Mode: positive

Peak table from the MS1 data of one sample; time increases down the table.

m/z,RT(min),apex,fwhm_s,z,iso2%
566.567,15.03,7.4e1,5,-,-
101.073,15.03,6.4e1,21,-,-
590.585,15.03,6.1e1,4,-,-
636.645,15.03,5.6e1,3,-,-
648.637,15.03,5.3e1,4,-,-
100.013,15.03,5.0e1,9,-,-
513.523,15.03,2.6e1,5,-,-
584.605,15.04,3.5e1,6,-,-
530.492,15.04,3.4e1,6,-,-
612.544,15.04,1.9e1,6,-,-
522.505,15.05,1.0e2,6,-,-
223.996,15.05,1.0e2,4,-,-
620.622,15.05,7.0e1,18,-,-
142.996,15.05,4.6e1,11,-,-
466.448,15.05,3.8e1,4,-,-
617.601,15.05,3.7e1,3,-,-
614.569,15.05,3.6e1,4,-,-
183.964,15.05,2.7e1,6,-,-
156.996,15.05,2.3e1,8,-,-
650.678,15.06,6.0e1,5,-,-
523.515,15.06,5.5e1,5,-,-
549.531,15.06,4.9e1,5,-,-
528.543,15.06,3.4e1,6,-,-
101.009,15.06,2.8e1,9,-,-
125.984,15.06,1.3e1,4,-,-
303.900,15.06,9.1e0,5,-,-
506.481,15.07,7.1e1,5,-,-
692.724,15.07,2.2e1,3,-,-
186.990,15.08,8.3e1,7,-,-
606.593,15.08,7.5e1,5,-,-
145.959,15.08,5.1e1,7,-,-
101.013,15.08,4.4e1,5,-,-
736.484,15.08,2.3e1,4,-,-
603.418,15.08,2.2e1,3,-,-
482.474,15.09,7.0e1,8,-,-
110.021,15.09,3.4e1,11,-,-
559.391,15.09,2.2e1,3,-,-
124.968,15.09,1.7e1,4,-,-
520.497,15.09,8.3e1,17,-,-
634.634,15.09,6.3e1,5,-,-
568.570,15.09,5.6e1,10,-,-
544.499,15.09,3.7e1,5,-,-
114.018,15.09,3.3e1,6,-,-
284.912,15.09,3.0e1,4,-,-
640.662,15.09,2.6e1,7,-,-
311.260,15.09,2.1e1,6,-,-
481.498,15.09,1.8e1,4,-,-
496.488,15.10,7.8e1,4,-,-
605.589,15.10,4.0e1,4,-,-
718.724,15.10,2.2e1,5,-,-
491.438,15.10,1.0e1,3,-,-
524.527,15.11,1.0e2,6,-,-
165.998,15.11,6.4e1,5,-,-
686.647,15.11,3.6e1,5,-,-
637.650,15.11,3.2e1,4,-,-
521.485,15.11,2.8e1,6,-,-
223.999,15.12,1.1e2,4,-,-
540.556,15.12,6.8e1,4,-,-
537.525,15.12,5.3e1,4,-,-
563.533,15.12,4.7e1,4,-,-
527.574,15.12,2.2e1,3,-,-
550.536,15.13,1.1e2,4,-,-
510.506,15.13,9.9e1,4,-,-
100.013,15.13,7.4e1,23,-,-
624.634,15.13,6.7e1,7,-,-
553.575,15.13,4.3e1,4,-,-
558.511,15.14,5.0e1,3,-,-
113.967,15.14,2.2e1,4,-,-
594.592,15.14,7.8e1,7,-,-
618.604,15.14,7.5e1,12,-,-
561.528,15.14,4.6e1,10,-,-
100.961,15.14,3.0e1,7,-,-
183.970,15.14,2.4e1,5,-,-
125.977,15.14,1.8e1,10,-,-
539.204,15.14,1.4e1,4,-,-
562.538,15.15,9.5e1,4,-,-
690.690,15.15,4.0e1,4,-,-
694.709,15.15,2.8e1,5,-,-
465.286,15.15,2.0e1,3,-,-
696.714,15.15,1.8e1,4,-,-
546.514,15.16,7.5e1,4,-,-
568.584,15.16,6.3e1,3,-,-
480.469,15.16,4.9e1,3,-,-
101.511,15.16,4.9e1,13,-,-
495.471,15.16,3.4e1,6,-,-
178.991,15.16,2.5e1,6,-,-
457.207,15.16,1.5e1,4,-,-
592.584,15.17,9.0e1,11,-,-
616.580,15.17,5.3e1,8,-,-
680.709,15.17,3.2e1,8,-,-
726.692,15.17,1.7e1,6,-,-
112.521,15.18,1.1e2,37,-,-
534.513,15.18,1.1e2,15,-,-
676.703,15.18,4.9e1,3,-,-
504.472,15.18,3.6e1,3,-,-
137.967,15.18,2.8e1,6,-,-
449.365,15.18,1.2e1,5,-,-
113.018,15.19,1.0e2,22,-,-
588.551,15.19,7.4e1,5,-,-
565.554,15.19,5.6e1,5,-,-
507.482,15.19,3.7e1,13,-,-
647.611,15.19,2.8e1,4,-,-
698.659,15.19,2.3e1,4,-,-
101.963,15.19,1.6e1,5,-,-
207.018,15.19,1.6e1,6,-,-
131.536,15.19,1.4e1,7,-,-
144.989,15.20,6.6e1,9,-,-
115.969,15.20,6.5e1,20,-,-
456.457,15.20,2.3e1,3,-,-
124.968,15.20,1.8e1,6,-,-
562.549,15.20,1.1e2,4,-,-
554.563,15.20,8.0e1,12,-,-
546.502,15.20,7.3e1,7,-,-
525.525,15.20,5.2e1,6,-,-
704.711,15.20,2.9e1,5,-,-
464.435,15.20,1.7e1,5,-,-
534.504,15.21,1.1e2,7,-,-
604.587,15.21,9.7e1,4,-,-
632.625,15.21,7.4e1,4,-,-
630.598,15.21,5.3e1,2,-,-
597.626,15.21,3.2e1,6,-,-
716.680,15.21,2.7e1,5,-,-
501.394,15.21,1.4e1,3,-,-
496.490,15.22,8.7e1,6,1,-
606.600,15.22,8.5e1,6,-,-
636.647,15.22,6.8e1,2,-,-
635.614,15.22,3.7e1,7,-,-
601.563,15.22,3.6e1,9,-,-
583.626,15.22,3.3e1,5,-,-
399.301,15.22,1.2e1,3,-,-
186.987,15.23,8.9e1,13,-,-
540.558,15.23,8.7e1,7,-,-
526.536,15.23,8.1e1,4,-,-
549.517,15.23,5.2e1,6,-,-
581.586,15.23,4.3e1,4,-,-
313.911,15.23,3.3e1,4,-,-
469.491,15.23,1.9e1,4,-,-
188.984,15.23,1.6e1,3,-,-
520.497,15.24,9.2e1,6,-,-
496.484,15.24,8.4e1,6,-,-
144.985,15.24,7.5e1,3,-,-
650.661,15.24,7.2e1,16,-,-
145.962,15.24,6.4e1,11,-,-
551.543,15.24,5.2e1,4,-,-
138.979,15.24,4.3e1,4,-,-
706.727,15.24,3.1e1,6,-,-
675.659,15.24,2.9e1,6,-,-
103.961,15.24,2.7e1,5,-,-
154.970,15.24,1.7e1,3,-,-
223.995,15.25,9.3e1,11,-,-
608.603,15.25,8.8e1,4,-,-
512.520,15.25,8.2e1,9,-,-
672.633,15.25,4.6e1,7,-,-
142.996,15.25,4.3e1,3,-,-
571.483,15.25,1.8e1,4,-,-
102.512,15.25,1.3e1,5,-,-
620.611,15.25,8.3e1,9,-,-
508.494,15.26,1.1e2,25,-,-
580.588,15.26,1.0e2,6,-,-
602.576,15.26,7.4e1,11,-,-
525.521,15.27,6.1e1,8,-,-
498.501,15.27,5.6e1,10,-,-
619.611,15.27,4.5e1,3,-,-
686.669,15.27,3.9e1,5,-,-
617.597,15.27,3.5e1,2,-,-
606.609,15.28,9.7e1,3,-,-
648.656,15.28,8.0e1,4,-,-
186.983,15.28,6.3e1,8,-,-
590.241,15.28,5.5e1,6,-,-
637.645,15.28,4.5e1,4,-,-
522.510,15.29,1.1e2,11,-,-
622.644,15.29,8.2e1,5,-,-
539.550,15.29,5.8e1,4,-,-
535.520,15.29,5.2e1,8,-,-
465.274,15.30,7.4e1,7,-,-
482.478,15.30,6.2e1,5,-,-
558.526,15.30,5.0e1,4,-,-
628.575,15.30,4.2e1,3,-,-
663.658,15.30,3.3e1,5,-,-
684.639,15.30,3.1e1,7,-,-
100.960,15.30,2.7e1,4,-,-
101.074,15.31,6.5e1,6,-,-
165.998,15.31,5.3e1,7,-,-
245.885,15.31,3.1e1,6,-,-
338.342,15.31,1.8e1,4,-,-
615.270,15.31,1.1e2,5,-,-
592.579,15.31,1.0e2,5,-,-
582.606,15.31,8.3e1,4,-,-
142.998,15.31,5.1e1,9,-,-
555.570,15.31,4.6e1,8,-,-
557.577,15.31,1.9e1,5,-,-
136.023,15.31,1.5e1,5,-,-
594.593,15.32,1.0e2,7,-,-
559.141,15.32,1.0e2,4,-,-
596.609,15.32,8.2e1,4,-,-
546.511,15.32,7.8e1,3,-,-
592.277,15.32,4.0e1,3,-,-
137.973,15.33,2.5e1,6,-,-
117.967,15.33,2.2e1,7,-,-
594.602,15.34,1.1e2,6,-,-
